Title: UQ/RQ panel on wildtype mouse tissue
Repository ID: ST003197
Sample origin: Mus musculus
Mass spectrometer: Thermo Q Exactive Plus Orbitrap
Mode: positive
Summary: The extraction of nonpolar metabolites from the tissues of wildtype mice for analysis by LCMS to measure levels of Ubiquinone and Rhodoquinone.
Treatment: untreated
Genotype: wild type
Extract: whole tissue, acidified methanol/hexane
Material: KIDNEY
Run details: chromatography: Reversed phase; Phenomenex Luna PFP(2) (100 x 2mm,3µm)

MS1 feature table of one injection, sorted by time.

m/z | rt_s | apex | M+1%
850.480 | 25 | 2.1e4 | -
747.597 | 25 | 2.7e4 | -
822.607 | 25 | 1.8e4 | -
876.535 | 26 | 2.8e4 | -
930.614 | 26 | 2.5e4 | -
892.498 | 26 | 2.0e4 | -
880.605 | 27 | 2.4e4 | -
706.540 | 27 | 2.2e4 | -
902.568 | 27 | 2.4e4 | -
859.522 | 27 | 2.6e4 | -
816.704 | 27 | 2.2e4 | -
876.527 | 28 | 3.0e4 | -
892.480 | 28 | 2.5e4 | -
885.549 | 28 | 2.4e4 | -
798.533 | 28 | 2.2e4 | -
731.560 | 28 | 2.7e4 | -
913.590 | 28 | 2.5e4 | -
900.553 | 28 | 3.3e4 | -
789.653 | 28 | 4.2e4 | -
801.691 | 28 | 3.1e4 | -
880.592 | 28 | 2.7e4 | -
773.519 | 28 | 2.4e4 | -
883.542 | 28 | 2.3e4 | -
846.479 | 28 | 2.0e4 | -
692.524 | 29 | 5.4e4 | 51
620.440 | 29 | 3.9e4 | -
634.451 | 29 | 3.7e4 | -
706.529 | 29 | 2.8e4 | -
690.510 | 29 | 2.2e4 | -
854.572 | 29 | 6.5e4 | 51
728.554 | 29 | 6.1e4 | 38
772.551 | 29 | 6.1e4 | -
757.556 | 29 | 5.7e4 | -
720.564 | 29 | 5.7e4 | 45
954.784 | 29 | 4.6e4 | 52
799.670 | 29 | 4.2e4 | 41
792.251 | 29 | 3.9e4 | -
900.748 | 29 | 3.3e4 | 48
635.458 | 29 | 2.5e4 | -
886.759 | 29 | 2.4e4 | -
672.523 | 29 | 2.3e4 | 37
642.513 | 29 | 2.3e4 | -
842.576 | 29 | 1.9e4 | -
733.557 | 29 | 5.6e4 | -
745.576 | 29 | 5.5e4 | -
902.759 | 29 | 3.8e4 | 48
858.608 | 29 | 3.8e4 | -
792.310 | 29 | 2.6e4 | -
644.497 | 29 | 2.4e4 | -
709.507 | 29 | 2.0e4 | -
864.562 | 29 | 2.0e4 | -
610.623 | 29 | 1.8e4 | 50
688.520 | 29 | 2.5e4 | 35
917.567 | 29 | 2.5e4 | -
616.462 | 29 | 1.9e4 | -
876.533 | 29 | 3.9e4 | -
678.478 | 29 | 3.3e4 | -
608.386 | 29 | 3.2e4 | -
907.619 | 29 | 3.0e4 | -
890.588 | 29 | 2.7e4 | -
884.533 | 29 | 2.3e4 | -
723.510 | 29 | 2.2e4 | -
652.415 | 29 | 2.1e4 | -
833.442 | 29 | 2.0e4 | -
886.543 | 29 | 1.9e4 | -
930.622 | 29 | 2.5e4 | -
892.477 | 29 | 2.5e4 | -
789.539 | 30 | 3.6e4 | -
863.564 | 30 | 2.0e4 | -
831.540 | 30 | 2.0e4 | -
798.547 | 30 | 2.0e4 | -
859.529 | 30 | 2.9e4 | -
885.553 | 30 | 2.9e4 | -
852.525 | 30 | 1.9e4 | -
788.537 | 31 | 6.7e4 | -
930.612 | 31 | 2.4e4 | -
931.534 | 31 | 1.9e4 | -
772.555 | 31 | 3.4e4 | -
883.530 | 31 | 2.3e4 | -
801.683 | 31 | 2.2e4 | -
858.508 | 31 | 3.1e4 | -
850.476 | 31 | 2.0e4 | -
816.702 | 31 | 2.1e4 | -
882.486 | 32 | 1.9e4 | -
892.473 | 32 | 2.0e4 | -
900.555 | 32 | 2.4e4 | -
627.202 | 34 | 3.8e4 | 34
789.525 | 35 | 2.0e4 | -
882.495 | 37 | 1.8e4 | -
705.589 | 38 | 2.7e4 | -
900.570 | 38 | 1.9e4 | -
730.564 | 38 | 3.3e4 | -
788.644 | 38 | 3.1e4 | -
745.579 | 38 | 2.4e4 | -
883.526 | 38 | 2.1e4 | -
792.252 | 38 | 1.9e4 | -
805.563 | 38 | 2.2e4 | -
620.437 | 38 | 2.1e4 | -
754.543 | 38 | 6.6e4 | 49
741.528 | 38 | 5.5e4 | -
